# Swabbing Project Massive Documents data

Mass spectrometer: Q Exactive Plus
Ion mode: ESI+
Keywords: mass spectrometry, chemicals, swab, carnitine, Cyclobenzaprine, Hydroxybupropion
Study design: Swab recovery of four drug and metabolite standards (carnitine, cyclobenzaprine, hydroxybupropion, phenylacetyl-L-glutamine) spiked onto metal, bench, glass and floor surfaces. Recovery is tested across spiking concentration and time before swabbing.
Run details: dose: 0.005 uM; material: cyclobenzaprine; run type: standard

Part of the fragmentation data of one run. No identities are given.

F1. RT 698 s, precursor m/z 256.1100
59.0609 40
173.0823 53
176.0935 46
214.1099 100
215.1055 49
216.1104 72
229.1193 62
